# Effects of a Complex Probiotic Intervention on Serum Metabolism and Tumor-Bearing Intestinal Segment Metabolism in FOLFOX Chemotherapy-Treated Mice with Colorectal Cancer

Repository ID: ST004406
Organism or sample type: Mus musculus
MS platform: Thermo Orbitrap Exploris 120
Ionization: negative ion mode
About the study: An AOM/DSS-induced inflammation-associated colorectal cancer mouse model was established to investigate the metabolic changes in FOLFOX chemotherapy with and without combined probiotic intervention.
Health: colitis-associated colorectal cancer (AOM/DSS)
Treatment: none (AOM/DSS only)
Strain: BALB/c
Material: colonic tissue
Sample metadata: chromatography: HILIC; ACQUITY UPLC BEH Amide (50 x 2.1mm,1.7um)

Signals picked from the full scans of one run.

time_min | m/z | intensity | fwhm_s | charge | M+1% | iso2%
4.08 | 453.007 | 2.8e5 | 3 | - | - | -
4.08 | 305.044 | 2.4e5 | 14 | - | - | -
4.09 | 445.036 | 1.9e5 | 3 | - | - | -
4.09 | 287.016 | 1.8e5 | 6 | - | - | -
4.09 | 428.058 | 1.7e5 | 6 | - | - | -
4.09 | 513.039 | 1.5e5 | 3 | - | - | -
4.09 | 274.056 | 1.3e5 | 4 | - | - | -
4.09 | 290.098 | 1.2e5 | 4 | - | - | -
4.09 | 188.962 | 9.8e4 | 5 | - | - | -
4.09 | 290.954 | 9.6e4 | 13 | - | - | -
4.09 | 258.985 | 8.7e4 | 3 | - | - | -
4.10 | 317.098 | 6.5e5 | 2 | - | - | -
4.10 | 322.043 | 3.0e5 | 6 | 1 | 15 | -
4.10 | 168.990 | 3.0e5 | 6 | - | - | -
4.10 | 261.001 | 1.4e5 | 7 | - | - | -
4.10 | 192.988 | 1.1e5 | 7 | - | - | -
4.11 | 319.043 | 7.0e5 | 4 | 1 | 8 | -
4.11 | 301.032 | 5.1e5 | 5 | 1 | 8 | -
4.11 | 253.009 | 2.0e5 | 6 | - | - | -
4.11 | 255.983 | 1.3e5 | 6 | - | - | -
4.11 | 290.965 | 8.0e4 | 6 | - | - | -
4.11 | 356.993 | 7.6e4 | 6 | - | - | -
4.12 | 136.964 | 8.8e5 | 4 | - | - | -
4.12 | 154.975 | 6.5e5 | 4 | - | - | -
4.12 | 344.957 | 6.9e4 | 23 | - | - | -
4.14 | 254.015 | 5.0e5 | 23 | 1 | 8 | -
4.14 | 216.135 | 2.0e5 | 4 | - | - | -
4.14 | 566.122 | 1.7e5 | 4 | - | - | -
4.14 | 334.125 | 8.3e4 | 7 | - | - | -
4.15 | 138.980 | 5.2e5 | 7 | - | - | -
4.15 | 284.017 | 2.2e5 | 4 | - | - | -
4.15 | 329.029 | 2.1e5 | 4 | 1 | 14 | -
4.15 | 263.988 | 1.4e5 | 3 | - | - | -
4.15 | 311.014 | 1.3e5 | 10 | - | - | -
4.15 | 285.001 | 8.4e4 | 7 | - | - | -
4.15 | 88.984 | 7.2e4 | 16 | - | - | -
4.16 | 289.067 | 9.4e5 | 3 | - | - | -
4.16 | 229.011 | 7.7e5 | 10 | 1 | 5 | -
4.16 | 271.056 | 5.6e5 | 4 | - | - | -
4.16 | 323.028 | 2.7e5 | 5 | - | - | -
4.16 | 298.069 | 9.3e4 | 4 | - | - | -
4.16 | 313.989 | 8.8e4 | 10 | - | - | -
4.16 | 220.983 | 8.3e4 | 7 | - | - | -
4.16 | 232.130 | 7.7e4 | 6 | - | - | -
4.17 | 132.995 | 4.7e5 | 29 | - | - | -
4.17 | 285.996 | 2.7e5 | 4 | - | - | -
4.17 | 235.008 | 2.6e5 | 37 | - | - | -
4.17 | 329.999 | 1.4e5 | 35 | - | - | -
4.17 | 356.170 | 9.9e4 | 25 | - | - | -
4.19 | 359.063 | 6.9e5 | 3 | 1 | 11 | 26
4.19 | 175.024 | 4.2e5 | 5 | - | - | -
4.19 | 375.037 | 2.1e5 | 4 | - | - | -
4.19 | 457.042 | 1.6e5 | 3 | - | - | -
4.19 | 441.067 | 1.5e5 | 3 | - | - | -
4.19 | 435.047 | 1.2e5 | 3 | - | - | -
4.19 | 272.088 | 1.2e5 | 5 | - | - | -
4.19 | 449.059 | 1.0e5 | 4 | - | - | -
4.19 | 422.059 | 1.0e5 | 4 | - | - | -
4.19 | 382.051 | 7.9e4 | 10 | - | - | -
4.19 | 301.162 | 7.4e4 | 4 | - | - | -
4.20 | 445.052 | 3.1e5 | 3 | - | - | -
4.20 | 244.022 | 1.0e5 | 8 | - | - | -
4.21 | 376.042 | 3.3e5 | 3 | - | - | -
4.21 | 398.025 | 1.1e5 | 4 | - | - | -
4.21 | 392.016 | 1.0e5 | 3 | - | - | -
4.21 | 236.004 | 9.9e4 | 23 | - | - | -
4.21 | 218.005 | 7.9e4 | 58 | - | - | -
4.22 | 347.039 | 8.4e5 | 7 | 1 | 13 | -
4.22 | 369.020 | 1.8e5 | 6 | - | - | -
4.22 | 243.027 | 1.1e5 | 4 | - | - | -
4.22 | 273.156 | 1.0e5 | 4 | - | - | -
4.22 | 278.928 | 7.5e4 | 26 | - | - | -
4.22 | 350.959 | 6.9e4 | 24 | - | - | -
4.22 | 384.994 | 6.8e4 | 8 | - | - | -
4.23 | 209.975 | 6.0e5 | 46 | - | - | -
4.23 | 330.996 | 5.9e5 | 36 | 1 | 13 | 7
4.23 | 300.048 | 5.2e5 | 8 | 1 | 10 | -
4.23 | 204.014 | 1.3e5 | 3 | - | - | -
4.23 | 154.036 | 1.1e5 | 25 | - | - | -
4.23 | 278.000 | 1.0e5 | 22 | - | - | -
4.23 | 203.999 | 8.6e4 | 41 | - | - | -
4.23 | 162.939 | 8.0e4 | 24 | - | - | -
4.23 | 253.018 | 7.3e4 | 28 | - | - | -
4.25 | 143.991 | 4.2e5 | 26 | - | - | -
4.25 | 463.008 | 8.1e4 | 25 | - | - | -
4.25 | 302.146 | 7.9e4 | 4 | - | - | -
4.25 | 314.929 | 7.7e4 | 26 | - | - | -
4.25 | 387.024 | 7.7e4 | 24 | - | - | -
4.26 | 261.072 | 2.9e5 | 3 | - | - | -
4.26 | 313.930 | 2.9e5 | 21 | - | - | -
4.26 | 236.953 | 1.7e5 | 25 | - | - | -
4.26 | 202.026 | 1.7e5 | 69 | 1 | 21 | -
4.27 | 275.088 | 8.2e5 | 4 | 1 | 11 | -
4.27 | 101.980 | 4.0e5 | 28 | - | - | -
4.27 | 172.957 | 3.8e5 | 28 | - | - | -
4.27 | 154.947 | 2.6e5 | 27 | - | - | -
4.27 | 297.070 | 1.7e5 | 4 | - | - | -
4.27 | 247.989 | 1.6e5 | 27 | - | - | -
4.27 | 131.998 | 1.1e5 | 30 | - | - | -
4.27 | 312.105 | 1.1e5 | 6 | - | - | -
4.27 | 255.107 | 1.0e5 | 26 | - | - | -
4.27 | 237.950 | 8.9e4 | 24 | - | - | -
4.27 | 460.063 | 8.0e4 | 3 | - | - | -
4.27 | 192.972 | 7.9e4 | 26 | - | - | -
4.28 | 274.975 | 1.2e5 | 25 | - | - | -
4.28 | 334.984 | 7.3e4 | 23 | - | - | -
4.30 | 173.965 | 6.9e5 | 28 | - | - | -
4.30 | 426.020 | 2.4e5 | 12 | - | - | -
4.30 | 338.065 | 2.4e5 | 4 | - | - | -
4.30 | 274.140 | 1.5e5 | 4 | - | - | -
4.30 | 211.971 | 1.3e5 | 39 | - | - | -
4.30 | 196.976 | 1.2e5 | 4 | - | - | -
4.31 | 317.027 | 4.6e5 | 3 | - | - | -
4.31 | 310.929 | 1.6e5 | 6 | - | - | -
4.31 | 170.991 | 1.6e5 | 26 | - | - | -
4.31 | 176.956 | 1.3e5 | 5 | - | - | -
4.31 | 258.959 | 1.0e5 | 5 | - | - | -
4.31 | 88.984 | 8.9e4 | 10 | - | - | -
4.31 | 205.034 | 8.6e4 | 29 | - | - | -
4.31 | 239.952 | 7.2e4 | 4 | - | - | -
4.31 | 266.951 | 7.1e4 | 4 | - | - | -
4.32 | 232.952 | 2.8e5 | 5 | - | - | -
4.32 | 322.044 | 2.5e5 | 7 | - | - | -
4.32 | 244.970 | 1.9e5 | 4 | - | - | -
4.32 | 214.941 | 1.3e5 | 4 | - | - | -
4.32 | 274.933 | 1.2e5 | 6 | - | - | -
4.32 | 192.961 | 1.1e5 | 40 | - | - | -
4.32 | 254.900 | 9.4e4 | 4 | - | - | -
4.33 | 110.970 | 2.5e5 | 28 | - | - | -
4.33 | 170.978 | 1.4e5 | 27 | - | - | -
4.33 | 202.119 | 1.2e5 | 7 | - | - | -
4.35 | 289.032 | 3.0e5 | 7 | - | - | -
4.36 | 88.985 | 8.2e4 | 3 | - | - | -
4.36 | 384.032 | 7.2e4 | 7 | - | - | -
4.37 | 362.050 | 3.8e5 | 7 | 1 | 11 | -
4.37 | 289.114 | 1.8e5 | 5 | - | - | -
4.37 | 339.926 | 7.8e4 | 26 | - | - | -
4.38 | 189.939 | 6.9e4 | 28 | - | - | -
4.40 | 640.138 | 1.2e5 | 4 | - | - | -
4.40 | 232.924 | 7.8e4 | 26 | - | - | -
4.41 | 154.062 | 2.1e5 | 32 | - | - | -
4.42 | 370.999 | 1.5e5 | 5 | - | - | -
4.42 | 380.934 | 9.2e4 | 18 | - | - | -
4.43 | 341.024 | 2.7e5 | 6 | - | - | -
4.43 | 281.014 | 2.4e5 | 35 | - | - | -
4.43 | 378.981 | 2.3e5 | 6 | - | - | -
4.43 | 343.999 | 1.5e5 | 6 | - | - | -
4.43 | 349.016 | 1.4e5 | 9 | - | - | -
4.43 | 314.975 | 1.4e5 | 2 | - | - | -
4.43 | 519.051 | 8.4e4 | 4 | - | - | -
4.43 | 305.000 | 8.0e4 | 28 | - | - | -
4.43 | 281.003 | 7.9e4 | 5 | - | - | -
4.43 | 336.999 | 7.0e4 | 14 | - | - | -
4.44 | 262.953 | 8.7e5 | 25 | - | - | -
4.44 | 356.999 | 3.2e5 | 13 | - | - | -
4.44 | 282.957 | 2.0e5 | 20 | - | - | -
4.44 | 447.061 | 8.8e4 | 7 | - | - | -
4.44 | 394.955 | 8.7e4 | 8 | - | - | -
4.44 | 263.951 | 8.5e4 | 23 | - | - | -
4.44 | 364.967 | 7.9e4 | 3 | - | - | -
4.46 | 200.965 | 4.6e5 | 28 | - | - | -
4.46 | 340.930 | 4.1e5 | 18 | - | - | -
4.46 | 476.957 | 1.0e5 | 11 | - | - | -
4.47 | 425.079 | 3.8e5 | 17 | 1 | 18 | 10
4.48 | 283.974 | 9.9e4 | 67 | - | - | -
4.48 | 325.999 | 7.9e4 | 7 | - | - | -
4.49 | 282.974 | 8.2e5 | 69 | - | - | -
4.49 | 224.989 | 2.7e5 | 7 | - | - | -
4.50 | 256.969 | 6.3e5 | 3 | - | - | -
4.50 | 212.980 | 4.8e5 | 4 | - | - | -
4.50 | 341.972 | 2.5e5 | 8 | - | - | -
4.50 | 281.978 | 2.1e5 | 69 | - | - | -
4.50 | 217.988 | 1.6e5 | 8 | - | - | -
4.50 | 251.988 | 1.4e5 | 8 | - | - | -
4.50 | 304.017 | 1.4e5 | 7 | - | - | -
4.50 | 318.986 | 1.2e5 | 5 | - | - | -
4.50 | 171.910 | 1.1e5 | 54 | - | - | -
4.50 | 136.964 | 1.0e5 | 3 | - | - | -
4.50 | 282.023 | 8.9e4 | 8 | - | - | -
4.50 | 400.040 | 8.9e4 | 5 | - | - | -
4.50 | 298.000 | 8.4e4 | 9 | - | - | -
4.50 | 319.991 | 6.8e4 | 6 | - | - | -
4.52 | 308.977 | 6.1e5 | 4 | - | - | -
4.52 | 222.014 | 5.8e5 | 8 | - | - | -
4.52 | 303.012 | 3.1e5 | 5 | - | - | -
4.52 | 422.971 | 1.3e5 | 6 | 1 | 31 | -
4.52 | 416.963 | 1.2e5 | 6 | - | - | -
4.52 | 520.949 | 1.1e5 | 6 | - | - | -
4.52 | 387.116 | 1.0e5 | 8 | - | - | -
4.52 | 438.945 | 9.2e4 | 6 | 1 | 40 | -
4.52 | 371.947 | 9.0e4 | 8 | - | - | -
4.52 | 519.999 | 6.7e4 | 6 | - | - | -
4.53 | 259.970 | 9.3e5 | 8 | - | - | -
4.53 | 400.989 | 3.1e5 | 6 | - | - | -
4.53 | 281.030 | 2.5e5 | 6 | - | - | -
4.53 | 306.961 | 1.8e5 | 3 | - | - | -
4.53 | 395.903 | 1.8e5 | 8 | - | - | -
4.53 | 498.966 | 1.4e5 | 7 | - | - | -
4.53 | 319.979 | 1.3e5 | 8 | - | - | -
4.53 | 536.921 | 9.6e4 | 8 | - | - | -
4.53 | 335.966 | 9.5e4 | 9 | - | - | -
4.53 | 344.947 | 8.6e4 | 7 | - | - | -
4.53 | 399.902 | 7.4e4 | 11 | - | - | -
4.53 | 241.960 | 6.8e4 | 6 | - | - | -
4.54 | 357.946 | 6.0e5 | 9 | - | - | -
4.54 | 275.943 | 2.9e5 | 8 | - | - | -
4.54 | 379.929 | 2.9e5 | 9 | - | - | -
4.54 | 219.977 | 1.5e5 | 36 | - | - | -
4.54 | 297.954 | 1.4e5 | 9 | - | - | -
4.54 | 596.942 | 9.5e4 | 8 | - | - | -
4.54 | 254.900 | 9.5e4 | 15 | - | - | -
4.54 | 377.920 | 9.2e4 | 7 | - | - | -
4.54 | 499.888 | 7.4e4 | 8 | - | - | -
4.55 | 373.921 | 2.0e5 | 9 | - | - | -
4.55 | 493.880 | 1.5e5 | 8 | - | - | -
4.55 | 471.898 | 1.0e5 | 10 | - | - | -
4.55 | 368.050 | 9.0e4 | 5 | - | - | -
4.55 | 613.836 | 7.4e4 | 7 | - | - | -
4.55 | 618.925 | 6.9e4 | 6 | - | - | -
4.56 | 455.925 | 1.9e5 | 10 | - | - | -
4.56 | 477.907 | 1.6e5 | 9 | - | - | -
4.56 | 330.095 | 1.0e5 | 6 | - | - | -
4.57 | 709.119 | 1.9e5 | 6 | 1 | 27 | -
4.57 | 633.125 | 1.4e5 | 5 | - | - | -
4.57 | 575.883 | 1.0e5 | 8 | - | - | -
4.57 | 591.855 | 8.4e4 | 10 | - | - | -
4.57 | 731.101 | 7.1e4 | 7 | - | - | -
4.59 | 117.019 | 3.7e5 | 37 | - | - | -
4.59 | 305.068 | 2.5e5 | 5 | 2 | 19 | -
4.59 | 523.056 | 7.9e4 | 18 | - | - | -
4.60 | 208.946 | 1.8e5 | 40 | - | - | -
4.60 | 220.938 | 9.1e4 | 21 | - | - | -
4.61 | 161.009 | 1.6e5 | 54 | - | - | -
4.61 | 421.053 | 1.4e5 | 7 | - | - | -
4.61 | 541.013 | 1.0e5 | 7 | - | - | -
4.61 | 191.004 | 7.9e4 | 11 | - | - | -
4.62 | 323.077 | 1.6e5 | 7 | - | - | -
4.62 | 245.053 | 1.0e5 | 7 | - | - | -
4.62 | 443.035 | 9.9e4 | 6 | - | - | -
4.62 | 392.071 | 8.4e4 | 3 | - | - | -
4.62 | 617.006 | 7.2e4 | 6 | - | - | -
4.63 | 519.030 | 2.0e5 | 6 | - | - | -
4.63 | 463.100 | 1.2e5 | 5 | - | - | -
4.63 | 444.042 | 9.3e4 | 7 | - | - | -
4.63 | 638.989 | 8.4e4 | 7 | - | - | -
4.63 | 545.103 | 8.1e4 | 6 | - | - | -
4.63 | 324.082 | 7.6e4 | 7 | - | - | -
4.64 | 168.042 | 8.3e5 | 7 | 1 | 5 | -
4.64 | 561.077 | 1.8e5 | 5 | - | - | -
4.64 | 513.944 | 1.6e5 | 8 | - | - | -
4.64 | 519.953 | 1.5e5 | 9 | - | - | -
4.64 | 481.997 | 1.2e5 | 9 | - | - | -
4.64 | 659.053 | 1.0e5 | 5 | - | - | -
4.64 | 425.144 | 8.6e4 | 5 | - | - | -
4.64 | 583.059 | 8.4e4 | 6 | - | - | -
4.64 | 98.973 | 8.0e4 | 34 | - | - | -
4.64 | 370.029 | 6.9e4 | 9 | - | - | -
4.64 | 343.030 | 6.8e4 | 7 | - | - | -
4.65 | 111.008 | 9.4e5 | 41 | - | - | -
4.65 | 475.988 | 5.6e5 | 7 | 1 | 8 | -
4.65 | 497.971 | 4.2e5 | 8 | - | - | -
4.65 | 399.993 | 3.8e5 | 8 | - | - | -
4.65 | 209.029 | 3.6e5 | 45 | - | - | -
4.65 | 165.040 | 2.2e5 | 45 | - | - | -
4.65 | 362.037 | 2.1e5 | 8 | - | - | -
4.65 | 573.964 | 2.0e5 | 7 | - | - | -
4.65 | 184.985 | 1.9e5 | 18 | - | - | -
4.65 | 291.082 | 1.7e5 | 20 | - | - | -
4.65 | 415.967 | 1.3e5 | 7 | - | - | -
4.65 | 611.920 | 1.1e5 | 8 | - | - | -
4.65 | 681.035 | 7.7e4 | 5 | - | - | -
4.66 | 378.011 | 4.6e5 | 9 | - | - | -
4.66 | 595.947 | 2.4e5 | 9 | - | - | -
4.66 | 617.929 | 1.1e5 | 9 | - | - | -
4.66 | 693.923 | 1.1e5 | 8 | - | - | -
4.66 | 535.926 | 9.6e4 | 9 | - | - | -
4.66 | 517.944 | 6.9e4 | 8 | - | - | -
4.67 | 633.901 | 8.3e4 | 9 | - | - | -
4.67 | 414.845 | 7.0e4 | 20 | - | - | -
4.69 | 198.917 | 4.7e5 | 41 | - | - | -
4.69 | 158.925 | 2.2e5 | 18 | - | - | -
4.70 | 292.922 | 6.8e5 | 13 | - | - | -
4.70 | 428.856 | 2.1e5 | 16 | - | - | -
4.70 | 230.917 | 6.8e4 | 21 | - | - | -
4.71 | 338.987 | 2.1e5 | 19 | - | - | -
4.71 | 264.941 | 7.9e4 | 18 | - | - | -
4.71 | 646.789 | 7.1e4 | 15 | - | - | -
4.71 | 272.925 | 7.0e4 | 15 | - | - | -
4.71 | 258.926 | 6.9e4 | 23 | - | - | -
4.72 | 330.879 | 3.7e5 | 23 | - | - | -
4.72 | 450.838 | 2.5e5 | 24 | - | - | -
4.72 | 276.938 | 1.4e5 | 44 | - | - | -
4.72 | 178.884 | 1.3e5 | 12 | - | - | -
4.72 | 296.894 | 8.5e4 | 26 | - | - | -
4.72 | 98.955 | 8.3e4 | 14 | - | - | -
4.72 | 330.951 | 7.3e4 | 11 | - | - | -
4.72 | 214.891 | 7.1e4 | 34 | - | - | -
4.72 | 330.869 | 6.8e4 | 30 | - | - | -
4.73 | 412.882 | 5.3e5 | 16 | - | - | -
4.73 | 434.865 | 3.1e5 | 25 | - | - | -
4.73 | 156.936 | 2.7e5 | 22 | - | - | -
4.73 | 532.842 | 1.9e5 | 16 | - | - | -
4.73 | 191.030 | 1.9e5 | 43 | - | - | -
4.73 | 174.937 | 1.8e5 | 14 | - | - | -
4.73 | 548.814 | 1.8e5 | 17 | - | - | -
4.73 | 314.893 | 1.6e5 | 32 | - | - | -
4.73 | 534.803 | 1.3e5 | 12 | - | - | -
4.73 | 570.796 | 1.2e5 | 17 | - | - | -
4.73 | 312.941 | 9.0e4 | 10 | - | - | -
4.73 | 668.771 | 8.6e4 | 10 | - | - | -
4.73 | 229.919 | 8.5e4 | 24 | - | - | -
4.73 | 298.918 | 8.4e4 | 39 | - | - | -
4.74 | 334.878 | 4.5e5 | 14 | - | - | -
4.74 | 269.942 | 4.0e5 | 63 | - | - | -
4.74 | 454.837 | 1.9e5 | 20 | - | - | -
4.74 | 280.908 | 1.3e5 | 41 | - | - | -
4.74 | 374.843 | 1.3e5 | 33 | - | - | -
4.74 | 412.868 | 1.2e5 | 27 | - | - | -
4.74 | 318.876 | 1.1e5 | 35 | - | - | -
4.74 | 554.823 | 1.0e5 | 13 | - | - | -
4.74 | 360.951 | 1.0e5 | 50 | - | - | -
4.74 | 368.834 | 8.2e4 | 33 | - | - | -
4.74 | 423.160 | 7.6e4 | 11 | - | - | -
4.74 | 592.777 | 7.2e4 | 25 | - | - | -
4.74 | 630.816 | 7.0e4 | 14 | - | - | -
4.75 | 236.902 | 8.9e5 | 21 | - | - | -
4.75 | 274.871 | 4.2e5 | 30 | - | - | -
4.75 | 352.860 | 3.7e5 | 35 | - | - | -
4.75 | 197.894 | 2.0e5 | 15 | - | - | -
4.75 | 394.845 | 9.5e4 | 12 | - | - | -
4.75 | 252.914 | 8.6e4 | 14 | - | - | -
4.75 | 512.821 | 8.4e4 | 9 | - | - | -
4.75 | 510.859 | 8.0e4 | 14 | - | - | -
4.75 | 396.893 | 7.7e4 | 35 | - | - | -
4.75 | 334.850 | 7.2e4 | 33 | - | - | -
4.76 | 178.972 | 8.6e5 | 54 | - | - | -
4.76 | 348.915 | 5.0e5 | 60 | - | - | -
4.76 | 314.879 | 4.6e5 | 15 | - | - | -
4.76 | 232.902 | 3.7e5 | 38 | - | - | -
4.76 | 472.820 | 1.6e5 | 32 | - | - | -
4.76 | 456.846 | 1.6e5 | 31 | - | - | -
4.76 | 178.959 | 1.3e5 | 44 | - | - | -
4.76 | 476.820 | 1.0e5 | 32 | - | - | -
4.76 | 290.953 | 9.0e4 | 6 | - | - | -
4.76 | 255.912 | 8.6e4 | 14 | - | - | -
4.76 | 288.887 | 8.5e4 | 29 | - | - | -
4.76 | 574.797 | 8.0e4 | 20 | - | - | -
4.76 | 274.904 | 6.8e4 | 51 | - | - | -
4.78 | 336.886 | 5.2e5 | 36 | - | - | -
4.78 | 352.848 | 1.7e5 | 29 | - | - | -
4.78 | 254.959 | 1.5e5 | 69 | - | - | -
4.78 | 238.910 | 1.4e5 | 46 | - | - | -
4.78 | 328.905 | 1.1e5 | 43 | - | - | -
4.78 | 372.834 | 9.8e4 | 32 | - | - | -
4.78 | 296.869 | 8.1e4 | 30 | - | - | -
4.79 | 356.860 | 2.5e5 | 33 | - | - | -
4.79 | 191.028 | 2.0e5 | 35 | - | - | -
4.79 | 343.993 | 1.5e5 | 9 | - | - | -
4.79 | 492.793 | 9.7e4 | 32 | - | - | -
4.79 | 470.811 | 7.7e4 | 33 | - | - | -
4.79 | 246.931 | 6.8e4 | 28 | - | - | -
4.80 | 347.919 | 1.5e5 | 33 | - | - | -
4.80 | 272.935 | 1.0e5 | 57 | - | - | -
4.80 | 309.036 | 8.2e4 | 15 | - | - | -
4.81 | 467.034 | 1.4e5 | 10 | - | - | -
4.81 | 238.980 | 1.2e5 | 46 | - | - | -
4.81 | 275.871 | 7.2e4 | 16 | - | - | -
4.82 | 173.104 | 7.6e5 | 18 | 1 | 7 | -
4.82 | 489.017 | 1.4e5 | 12 | - | - | -
4.82 | 292.913 | 8.9e4 | 44 | - | - | -
4.83 | 293.062 | 2.2e5 | 18 | - | - | -
4.83 | 391.039 | 2.0e5 | 15 | - | - | -
4.83 | 255.107 | 1.7e5 | 38 | - | - | -
4.83 | 271.080 | 1.6e5 | 20 | - | - | -
4.83 | 413.021 | 9.0e4 | 11 | - | - | -
4.83 | 586.993 | 7.0e4 | 13 | - | - | -
4.85 | 336.875 | 8.1e4 | 31 | - | - | -
4.85 | 510.998 | 7.5e4 | 17 | - | - | -
4.85 | 131.082 | 6.8e4 | 15 | - | - | -
4.85 | 488.793 | 6.8e4 | 24 | - | - | -
4.86 | 349.915 | 9.3e4 | 61 | - | - | -
4.86 | 100.933 | 8.4e4 | 50 | - | - | -
4.86 | 337.039 | 7.6e4 | 47 | - | - | -
4.87 | 145.098 | 3.2e5 | 18 | - | - | -
4.87 | 148.043 | 7.0e4 | 112 | - | - | -
4.88 | 116.982 | 2.4e5 | 38 | - | - | -
4.89 | 118.998 | 5.2e5 | 34 | - | - | -
4.89 | 265.056 | 1.2e5 | 10 | - | - | -
4.89 | 415.016 | 1.0e5 | 30 | - | - | -
4.90 | 88.991 | 1.0e5 | 12 | - | - | -
4.90 | 323.145 | 9.6e4 | 8 | - | - | -
4.95 | 138.970 | 7.4e4 | 44 | - | - | -
4.96 | 176.943 | 7.0e4 | 35 | - | - | -
4.97 | 373.970 | 2.7e5 | 29 | - | - | -
4.97 | 449.950 | 7.2e4 | 28 | - | - | -
4.98 | 149.009 | 1.0e5 | 27 | - | - | -
5.00 | 290.945 | 4.1e5 | 67 | - | - | -
5.00 | 274.989 | 2.3e5 | 27 | - | - | -
5.00 | 385.005 | 1.7e5 | 31 | - | - | -
5.01 | 450.947 | 3.0e5 | 29 | - | - | -
